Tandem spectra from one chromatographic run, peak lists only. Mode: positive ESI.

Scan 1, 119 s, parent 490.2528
<peaks>
359.105 -- 100
342.135 -- 71
271.791 -- 70
243.131 -- 64
115.958 -- 62
298.051 -- 61
446.217 -- 60
472.248 -- 60
337.175 -- 59
340.191 -- 59
415.729 -- 58
462.723 -- 57
245.135 -- 55
295.108 -- 55
</peaks>

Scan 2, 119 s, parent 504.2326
<peaks>
132.098 -- 100
244.137 -- 78
244.090 -- 63
427.491 -- 63
50.958 -- 62
243.136 -- 61
319.098 -- 60
164.836 -- 56
244.159 -- 56
187.152 -- 54
230.108 -- 54
410.156 -- 54
269.109 -- 52
147.109 -- 51
</peaks>

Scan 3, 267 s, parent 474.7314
<peaks>
418.185 -- 100
474.728 -- 85
419.195 -- 68
360.656 -- 51
346.652 -- 50
347.156 -- 45
465.733 -- 39
169.089 -- 38
452.733 -- 34
321.200 -- 32
131.063 -- 31
347.650 -- 31
404.169 -- 31
139.118 -- 29
</peaks>

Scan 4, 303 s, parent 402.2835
<peaks>
286.198 -- 100
287.198 -- 46
355.207 -- 39
230.134 -- 37
169.048 -- 35
231.135 -- 31
114.126 -- 31
399.130 -- 28
284.233 -- 28
159.121 -- 27
211.086 -- 27
125.023 -- 26
121.098 -- 26
235.223 -- 26
</peaks>

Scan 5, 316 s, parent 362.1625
<peaks>
308.175 -- 100
138.972 -- 97
156.050 -- 95
245.170 -- 95
294.238 -- 94
121.102 -- 92
190.047 -- 91
248.090 -- 91
174.088 -- 88
185.106 -- 88
267.044 -- 86
274.074 -- 86
244.099 -- 85
59.985 -- 83
</peaks>

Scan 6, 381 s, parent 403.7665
<peaks>
283.257 -- 100
351.129 -- 62
270.274 -- 55
304.933 -- 53
208.175 -- 52
265.149 -- 47
313.913 -- 47
261.044 -- 46
298.130 -- 46
379.118 -- 45
402.124 -- 45
186.011 -- 43
278.309 -- 43
108.998 -- 43
</peaks>

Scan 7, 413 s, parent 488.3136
<peaks>
447.282 -- 100
367.313 -- 38
445.261 -- 37
429.269 -- 35
320.323 -- 34
176.989 -- 30
448.285 -- 29
313.200 -- 25
387.242 -- 20
331.214 -- 19
338.341 -- 17
446.260 -- 17
223.046 -- 16
409.242 -- 15
</peaks>

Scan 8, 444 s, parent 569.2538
<peaks>
569.252 -- 100
329.177 -- 17
280.187 -- 13
327.152 -- 10
104.109 -- 10
279.188 -- 8
263.121 -- 7
277.176 -- 7
543.264 -- 7
108.934 -- 7
488.280 -- 7
431.263 -- 7
552.239 -- 6
320.393 -- 6
</peaks>

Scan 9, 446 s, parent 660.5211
<peaks>
302.206 -- 100
381.294 -- 30
335.216 -- 12
267.122 -- 11
313.273 -- 10
303.210 -- 10
383.231 -- 10
323.182 -- 9
184.067 -- 9
602.368 -- 8
324.188 -- 8
238.797 -- 8
433.188 -- 8
301.137 -- 7
</peaks>

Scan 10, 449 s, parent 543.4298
<peaks>
364.269 -- 100
364.769 -- 57
378.289 -- 44
378.789 -- 38
365.274 -- 20
541.380 -- 17
231.137 -- 15
499.337 -- 15
379.286 -- 14
540.860 -- 12
353.268 -- 11
499.308 -- 11
341.301 -- 11
540.431 -- 10
</peaks>

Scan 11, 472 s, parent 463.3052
<peaks>
351.170 -- 100
341.233 -- 74
204.142 -- 48
229.961 -- 47
165.094 -- 42
287.199 -- 42
402.280 -- 42
325.038 -- 41
330.880 -- 41
137.061 -- 40
223.065 -- 40
267.182 -- 40
323.224 -- 40
414.503 -- 40
</peaks>

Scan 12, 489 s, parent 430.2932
<peaks>
318.165 -- 100
192.065 -- 66
75.933 -- 64
141.124 -- 64
216.145 -- 59
424.226 -- 59
311.293 -- 58
247.062 -- 56
215.928 -- 55
182.026 -- 54
133.079 -- 53
105.075 -- 52
163.077 -- 52
321.320 -- 52
</peaks>

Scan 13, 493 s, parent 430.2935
<peaks>
318.164 -- 100
184.071 -- 40
428.341 -- 38
427.336 -- 35
401.281 -- 31
412.327 -- 30
341.257 -- 29
105.953 -- 28
145.879 -- 28
344.195 -- 28
341.216 -- 27
237.256 -- 27
244.090 -- 27
283.264 -- 27
</peaks>

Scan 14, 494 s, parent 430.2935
<peaks>
430.289 -- 100
318.163 -- 65
428.341 -- 13
319.165 -- 10
149.006 -- 9
126.072 -- 8
210.991 -- 8
224.117 -- 8
57.896 -- 8
405.270 -- 8
427.776 -- 8
213.887 -- 8
238.259 -- 8
427.340 -- 8
</peaks>

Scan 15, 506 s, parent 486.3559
<peaks>
486.352 -- 100
374.234 -- 53
262.106 -- 29
359.240 -- 28
127.073 -- 18
341.237 -- 17
300.709 -- 16
342.236 -- 16
451.994 -- 15
323.220 -- 15
375.229 -- 15
171.074 -- 14
305.716 -- 14
226.264 -- 13
</peaks>

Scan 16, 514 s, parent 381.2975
<peaks>
130.999 -- 100
149.008 -- 72
145.101 -- 49
130.049 -- 47
356.201 -- 39
321.095 -- 38
323.219 -- 37
332.245 -- 37
95.984 -- 36
240.025 -- 36
180.185 -- 35
354.207 -- 35
359.245 -- 35
223.052 -- 35
</peaks>

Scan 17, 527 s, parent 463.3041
<peaks>
463.298 -- 100
351.173 -- 41
407.236 -- 17
139.041 -- 17
352.174 -- 13
222.109 -- 12
251.114 -- 11
121.105 -- 10
356.240 -- 10
169.035 -- 10
131.086 -- 9
351.354 -- 9
395.302 -- 9
137.098 -- 9
</peaks>

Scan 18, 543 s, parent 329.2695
<peaks>
184.070 -- 100
236.232 -- 37
264.263 -- 23
286.277 -- 21
124.999 -- 17
210.965 -- 15
326.920 -- 14
311.274 -- 14
181.163 -- 13
185.049 -- 13
121.098 -- 12
173.072 -- 12
182.154 -- 12
265.267 -- 12
</peaks>

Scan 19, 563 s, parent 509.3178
<peaks>
509.314 -- 100
507.359 -- 16
220.933 -- 9
287.147 -- 7
104.889 -- 7
226.984 -- 7
195.061 -- 7
475.222 -- 7
242.245 -- 7
329.163 -- 7
327.933 -- 6
394.304 -- 6
158.119 -- 6
449.171 -- 6
</peaks>

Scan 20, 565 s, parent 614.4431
<peaks>
614.437 -- 100
502.309 -- 13
503.311 -- 9
188.966 -- 7
612.285 -- 6
203.121 -- 6
235.105 -- 6
255.232 -- 6
126.101 -- 6
177.086 -- 6
279.072 -- 6
312.173 -- 6
355.174 -- 6
441.216 -- 6
</peaks>

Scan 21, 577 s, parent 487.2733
<peaks>
169.049 -- 100
327.254 -- 73
122.096 -- 72
54.911 -- 56
484.477 -- 56
137.131 -- 55
470.457 -- 53
186.834 -- 52
173.124 -- 48
451.743 -- 48
466.462 -- 48
343.158 -- 45
284.287 -- 44
335.115 -- 44
</peaks>

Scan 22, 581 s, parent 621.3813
<peaks>
621.378 -- 100
619.421 -- 72
237.103 -- 60
341.297 -- 45
320.147 -- 32
165.000 -- 32
616.981 -- 32
292.195 -- 30
122.085 -- 29
619.295 -- 29
491.485 -- 29
561.315 -- 29
123.080 -- 28
309.144 -- 28
</peaks>

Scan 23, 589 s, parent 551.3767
<peaks>
551.369 -- 100
313.174 -- 88
311.160 -- 35
314.180 -- 30
402.778 -- 16
122.069 -- 16
355.068 -- 16
412.670 -- 15
282.078 -- 14
496.497 -- 14
149.830 -- 14
289.962 -- 14
484.901 -- 14
477.380 -- 14
</peaks>

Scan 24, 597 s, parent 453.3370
<peaks>
187.032 -- 100
162.825 -- 20
314.024 -- 20
227.027 -- 19
188.078 -- 19
188.037 -- 17
244.255 -- 17
226.191 -- 16
253.103 -- 16
393.268 -- 16
240.225 -- 16
268.278 -- 15
164.956 -- 14
433.426 -- 14
</peaks>

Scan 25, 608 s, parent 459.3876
<peaks>
273.183 -- 100
151.928 -- 38
218.163 -- 36
219.166 -- 34
112.129 -- 33
80.034 -- 31
144.811 -- 31
193.097 -- 31
105.003 -- 30
201.096 -- 30
102.069 -- 29
215.131 -- 28
274.184 -- 28
401.183 -- 28
</peaks>

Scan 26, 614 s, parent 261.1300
<peaks>
261.130 -- 100
94.991 -- 72
194.989 -- 68
176.141 -- 64
185.127 -- 62
216.126 -- 62
244.109 -- 55
188.072 -- 52
214.259 -- 52
245.126 -- 49
169.097 -- 48
245.104 -- 48
233.108 -- 47
158.073 -- 46
</peaks>

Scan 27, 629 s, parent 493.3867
<peaks>
381.253 -- 100
493.382 -- 40
382.262 -- 32
269.129 -- 28
383.283 -- 21
261.763 -- 17
74.011 -- 15
490.400 -- 14
428.038 -- 14
232.107 -- 13
233.065 -- 13
223.174 -- 12
415.738 -- 12
141.125 -- 12
</peaks>

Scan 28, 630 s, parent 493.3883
<peaks>
381.256 -- 100
493.383 -- 40
269.135 -- 38
387.310 -- 25
477.049 -- 25
137.135 -- 22
187.032 -- 20
476.758 -- 18
223.120 -- 18
258.011 -- 18
264.822 -- 18
269.102 -- 18
370.684 -- 18
151.108 -- 17
</peaks>

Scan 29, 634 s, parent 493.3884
<peaks>
493.382 -- 100
381.255 -- 87
269.134 -- 35
382.264 -- 31
270.130 -- 15
383.266 -- 10
380.785 -- 9
462.334 -- 9
223.129 -- 9
491.405 -- 9
143.932 -- 8
288.291 -- 8
471.889 -- 8
230.969 -- 8
</peaks>

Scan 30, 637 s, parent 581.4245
<peaks>
341.211 -- 100
225.075 -- 99
313.175 -- 92
314.178 -- 57
261.789 -- 48
209.120 -- 45
313.720 -- 44
343.201 -- 44
189.055 -- 42
188.976 -- 41
50.937 -- 40
126.868 -- 40
298.297 -- 40
314.023 -- 40
</peaks>

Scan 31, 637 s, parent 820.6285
<peaks>
184.070 -- 100
346.159 -- 21
364.172 -- 9
185.069 -- 8
79.023 -- 7
648.228 -- 7
208.226 -- 6
144.037 -- 6
566.424 -- 6
159.100 -- 6
282.188 -- 6
305.938 -- 6
223.198 -- 6
817.576 -- 6
</peaks>

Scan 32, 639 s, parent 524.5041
<peaks>
522.590 -- 100
250.249 -- 97
264.264 -- 61
251.247 -- 33
265.272 -- 31
268.256 -- 25
477.479 -- 25
436.855 -- 24
191.172 -- 22
177.161 -- 20
256.264 -- 20
467.183 -- 20
256.745 -- 19
488.521 -- 19
</peaks>

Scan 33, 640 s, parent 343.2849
<peaks>
264.263 -- 100
163.203 -- 50
184.067 -- 49
341.189 -- 39
187.113 -- 34
284.816 -- 29
341.395 -- 27
133.085 -- 27
341.116 -- 24
128.971 -- 22
115.840 -- 22
236.230 -- 22
</peaks>

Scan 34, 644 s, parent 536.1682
<peaks>
299.057 -- 100
415.036 -- 61
149.044 -- 54
281.043 -- 54
264.262 -- 53
282.050 -- 48
426.794 -- 43
417.034 -- 37
282.322 -- 36
242.100 -- 36
130.999 -- 35
416.047 -- 35
147.066 -- 33
253.255 -- 32
</peaks>

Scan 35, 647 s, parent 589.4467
<peaks>
589.445 -- 100
477.308 -- 37
587.431 -- 34
474.307 -- 25
530.379 -- 24
531.374 -- 21
107.065 -- 20
586.431 -- 20
313.182 -- 19
266.173 -- 19
336.255 -- 18
399.236 -- 17
109.102 -- 17
243.208 -- 17
</peaks>

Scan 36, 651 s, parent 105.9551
<peaks>
106.064 -- 100
</peaks>

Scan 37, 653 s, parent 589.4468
<peaks>
589.440 -- 100
403.337 -- 27
135.113 -- 22
420.199 -- 21
475.325 -- 21
540.444 -- 20
587.461 -- 20
546.541 -- 19
137.133 -- 19
223.079 -- 19
417.313 -- 19
151.147 -- 18
194.995 -- 18
363.233 -- 18
</peaks>

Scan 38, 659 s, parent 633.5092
<peaks>
633.503 -- 100
219.173 -- 22
522.962 -- 17
631.375 -- 17
280.113 -- 17
296.165 -- 17
264.275 -- 15
545.444 -- 15
522.372 -- 14
462.022 -- 13
340.298 -- 13
293.931 -- 12
367.254 -- 12
614.187 -- 12
</peaks>

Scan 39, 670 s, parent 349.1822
<peaks>
184.068 -- 100
264.263 -- 98
64.961 -- 41
125.001 -- 35
92.054 -- 35
291.121 -- 31
165.096 -- 30
166.061 -- 30
116.082 -- 30
265.269 -- 30
330.148 -- 30
301.950 -- 27
347.196 -- 26
182.146 -- 25
</peaks>

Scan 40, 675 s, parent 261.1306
<peaks>
248.129 -- 100
245.115 -- 82
131.070 -- 69
203.121 -- 54
133.065 -- 53
232.111 -- 49
104.961 -- 48
249.129 -- 48
228.092 -- 47
244.113 -- 42
114.945 -- 39
194.083 -- 39
220.095 -- 38
235.267 -- 36
</peaks>

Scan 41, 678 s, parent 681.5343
<peaks>
253.066 -- 100
235.053 -- 24
295.114 -- 20
181.047 -- 19
209.077 -- 19
239.053 -- 19
241.068 -- 17
163.075 -- 16
309.129 -- 13
225.070 -- 13
254.075 -- 13
181.085 -- 12
293.171 -- 11
193.050 -- 11
</peaks>

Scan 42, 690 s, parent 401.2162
<peaks>
353.176 -- 100
352.670 -- 67
354.177 -- 53
353.677 -- 46
283.251 -- 45
340.169 -- 31
308.098 -- 30
383.471 -- 29
308.772 -- 27
125.140 -- 26
328.041 -- 25
354.072 -- 25
265.094 -- 24
184.070 -- 23
</peaks>

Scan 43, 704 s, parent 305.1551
<peaks>
305.156 -- 100
172.107 -- 33
303.184 -- 30
289.189 -- 28
292.180 -- 22
273.136 -- 20
301.887 -- 17
</peaks>

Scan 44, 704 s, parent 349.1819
<peaks>
349.177 -- 100
184.069 -- 67
264.263 -- 45
184.088 -- 28
265.288 -- 28
332.240 -- 26
314.950 -- 25
267.729 -- 23
46.003 -- 23
124.997 -- 22
201.022 -- 21
250.177 -- 21
171.854 -- 21
150.131 -- 21
</peaks>

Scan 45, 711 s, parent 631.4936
<peaks>
631.489 -- 100
360.268 -- 18
295.188 -- 18
355.099 -- 18
269.247 -- 18
351.089 -- 17
358.078 -- 17
422.184 -- 17
629.464 -- 16
310.320 -- 15
561.867 -- 15
628.920 -- 15
137.117 -- 15
472.557 -- 15
</peaks>

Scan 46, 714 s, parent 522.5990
<peaks>
522.595 -- 100
110.112 -- 15
241.905 -- 14
154.086 -- 14
266.282 -- 13
520.818 -- 13
369.813 -- 12
514.780 -- 12
394.246 -- 11
220.768 -- 11
190.091 -- 11
267.279 -- 11
499.716 -- 11
136.147 -- 10
</peaks>

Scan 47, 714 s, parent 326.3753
<peaks>
326.372 -- 100
186.221 -- 30
187.228 -- 16
73.051 -- 15
224.147 -- 15
153.056 -- 14
261.886 -- 14
212.789 -- 14
109.106 -- 13
324.210 -- 12
228.173 -- 12
316.758 -- 12
177.146 -- 12
297.132 -- 12
</peaks>

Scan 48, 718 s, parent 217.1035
<peaks>
188.124 -- 100
135.112 -- 68
137.070 -- 66
185.101 -- 66
187.130 -- 61
94.065 -- 60
199.124 -- 60
146.059 -- 58
217.101 -- 58
132.081 -- 57
150.083 -- 57
190.206 -- 57
186.121 -- 56
145.092 -- 52
</peaks>

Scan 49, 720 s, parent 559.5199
<peaks>
559.512 -- 100
557.435 -- 30
115.039 -- 20
423.220 -- 16
359.025 -- 14
151.069 -- 14
223.061 -- 14
313.265 -- 14
460.470 -- 13
485.023 -- 13
435.190 -- 13
509.472 -- 12
263.797 -- 12
556.869 -- 11
</peaks>

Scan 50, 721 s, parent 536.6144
<peaks>
536.613 -- 100
282.272 -- 27
415.093 -- 21
189.805 -- 19
135.123 -- 19
226.254 -- 18
283.288 -- 18
266.050 -- 17
253.964 -- 17
209.154 -- 16
96.093 -- 16
341.197 -- 16
484.725 -- 16
179.171 -- 15
</peaks>

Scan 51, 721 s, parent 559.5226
<peaks>
405.777 -- 100
213.148 -- 92
524.486 -- 85
159.897 -- 80
472.923 -- 77
381.270 -- 76
557.449 -- 74
201.085 -- 73
488.406 -- 73
285.239 -- 71
545.360 -- 71
449.348 -- 68
309.122 -- 67
326.724 -- 67
</peaks>

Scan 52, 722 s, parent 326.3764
<peaks>
326.373 -- 100
186.218 -- 32
264.049 -- 26
224.900 -- 25
283.130 -- 21
324.201 -- 21
286.810 -- 21
324.169 -- 20
98.986 -- 18
160.130 -- 17
267.141 -- 16
305.061 -- 16
322.153 -- 16
174.908 -- 13
</peaks>

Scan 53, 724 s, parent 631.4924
<peaks>
631.484 -- 100
564.461 -- 30
236.171 -- 29
495.273 -- 29
310.296 -- 27
165.090 -- 26
207.090 -- 26
240.112 -- 25
501.344 -- 24
628.889 -- 23
350.743 -- 23
122.093 -- 22
629.398 -- 22
457.294 -- 22
</peaks>

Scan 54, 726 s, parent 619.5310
<peaks>
503.468 -- 100
166.089 -- 67
616.250 -- 63
617.510 -- 57
291.225 -- 56
616.522 -- 56
116.047 -- 54
217.147 -- 54
371.073 -- 54
617.579 -- 52
131.073 -- 51
217.112 -- 48
616.646 -- 48
234.174 -- 47
</peaks>

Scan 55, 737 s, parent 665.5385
<peaks>
663.592 -- 100
663.654 -- 99
184.107 -- 90
177.143 -- 70
379.342 -- 69
648.762 -- 67
201.039 -- 66
551.449 -- 63
547.837 -- 62
525.557 -- 60
608.512 -- 59
604.616 -- 56
287.175 -- 55
509.521 -- 54
</peaks>

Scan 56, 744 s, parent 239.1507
<peaks>
223.129 -- 100
209.109 -- 69
118.064 -- 51
155.192 -- 51
225.136 -- 51
222.128 -- 50
186.106 -- 46
198.135 -- 45
157.073 -- 44
212.127 -- 44
208.117 -- 43
154.907 -- 40
69.899 -- 39
236.795 -- 39
</peaks>

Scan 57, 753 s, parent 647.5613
<peaks>
264.264 -- 100
647.554 -- 82
645.497 -- 51
123.106 -- 40
282.261 -- 34
340.140 -- 34
248.237 -- 33
168.939 -- 31
282.284 -- 27
585.490 -- 26
249.147 -- 25
265.269 -- 25
70.048 -- 25
251.028 -- 25
</peaks>

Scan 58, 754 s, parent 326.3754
<peaks>
326.372 -- 100
186.220 -- 34
184.203 -- 24
240.074 -- 24
192.870 -- 23
313.150 -- 18
324.145 -- 18
309.119 -- 17
268.287 -- 17
175.132 -- 16
187.220 -- 16
249.172 -- 16
226.149 -- 15
307.160 -- 15
</peaks>

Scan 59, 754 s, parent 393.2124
<peaks>
272.086 -- 100
124.099 -- 82
390.259 -- 82
238.145 -- 72
255.119 -- 72
391.219 -- 72
391.187 -- 69
377.165 -- 67
295.143 -- 66
288.281 -- 64
289.745 -- 36
308.210 -- 34
372.295 -- 33
308.235 -- 30
</peaks>

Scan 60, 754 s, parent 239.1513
<peaks>
239.152 -- 100
197.099 -- 64
225.129 -- 60
223.125 -- 54
224.125 -- 53
222.120 -- 48
195.095 -- 44
223.085 -- 44
206.888 -- 44
211.124 -- 44
209.074 -- 43
49.972 -- 39
155.804 -- 39
184.106 -- 38
</peaks>

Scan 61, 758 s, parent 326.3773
<peaks>
326.373 -- 100
186.218 -- 84
324.165 -- 41
201.928 -- 36
313.064 -- 36
123.939 -- 34
211.886 -- 34
176.970 -- 33
184.192 -- 32
312.154 -- 32
309.111 -- 31
147.888 -- 30
295.231 -- 30
150.090 -- 29
</peaks>

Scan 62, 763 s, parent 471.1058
<peaks>
172.113 -- 100
123.080 -- 32
468.492 -- 25
469.398 -- 24
358.713 -- 23
271.021 -- 23
457.256 -- 23
467.799 -- 23
125.096 -- 21
321.070 -- 21
407.944 -- 21
90.944 -- 20
116.053 -- 20
325.300 -- 19
</peaks>

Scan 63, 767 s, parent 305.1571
<peaks>
113.062 -- 100
277.186 -- 86
203.791 -- 78
91.056 -- 72
135.105 -- 71
186.122 -- 71
96.957 -- 65
289.150 -- 65
236.198 -- 64
262.118 -- 64
249.207 -- 63
223.183 -- 60
116.984 -- 57
263.149 -- 57
</peaks>

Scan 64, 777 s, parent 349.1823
<peaks>
349.181 -- 100
264.262 -- 50
184.072 -- 42
188.132 -- 41
333.147 -- 38
120.040 -- 37
264.229 -- 36
125.000 -- 33
145.012 -- 33
265.262 -- 33
336.138 -- 33
171.145 -- 28
127.979 -- 27
216.099 -- 26
</peaks>

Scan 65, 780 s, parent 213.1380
<peaks>
211.120 -- 100
196.095 -- 79
183.089 -- 73
198.121 -- 72
186.088 -- 52
115.876 -- 50
166.066 -- 47
85.077 -- 45
146.075 -- 45
174.955 -- 45
199.133 -- 44
185.102 -- 43
196.224 -- 43
98.031 -- 42
</peaks>

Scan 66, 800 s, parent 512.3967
<peaks>
371.260 -- 100
371.764 -- 81
380.271 -- 74
372.266 -- 63
380.770 -- 36
206.245 -- 33
495.025 -- 30
204.080 -- 30
184.071 -- 29
456.238 -- 28
362.253 -- 26
490.357 -- 25
495.348 -- 24
481.775 -- 24
</peaks>

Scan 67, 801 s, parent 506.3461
<peaks>
371.260 -- 100
506.346 -- 81
252.139 -- 74
303.037 -- 64
372.276 -- 62
413.240 -- 61
441.747 -- 60
481.771 -- 58
349.722 -- 55
456.295 -- 55
454.347 -- 54
371.763 -- 53
405.217 -- 53
462.335 -- 53
</peaks>

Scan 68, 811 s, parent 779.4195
<peaks>
633.356 -- 100
120.078 -- 71
156.085 -- 46
574.162 -- 46
657.870 -- 45
158.958 -- 43
484.280 -- 43
304.951 -- 38
725.618 -- 37
429.241 -- 36
623.797 -- 36
720.831 -- 32
735.342 -- 32
361.279 -- 29
</peaks>

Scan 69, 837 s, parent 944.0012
<peaks>
931.478 -- 100
792.089 -- 88
226.955 -- 86
548.808 -- 82
817.672 -- 76
736.676 -- 74
731.675 -- 65
674.079 -- 64
726.932 -- 64
809.113 -- 59
752.348 -- 56
793.422 -- 53
542.819 -- 52
790.042 -- 52
</peaks>

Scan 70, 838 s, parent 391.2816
<peaks>
149.018 -- 100
297.928 -- 41
190.055 -- 30
259.093 -- 30
324.210 -- 28
260.061 -- 27
222.898 -- 27
258.034 -- 27
345.218 -- 27
348.210 -- 27
92.902 -- 26
121.104 -- 26
360.248 -- 25
227.063 -- 22
</peaks>

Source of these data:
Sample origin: Homo sapiens
MS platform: maXis
Clinical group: cystic fibrosis
Extract: ethyl acetate then methanol
Material: sputum
Method: LC-MS/MS positive mode, maXis qTOF
Dataset: Longitudinal CF Sputum Through Exacerbation UPLC-MS/MS
Repository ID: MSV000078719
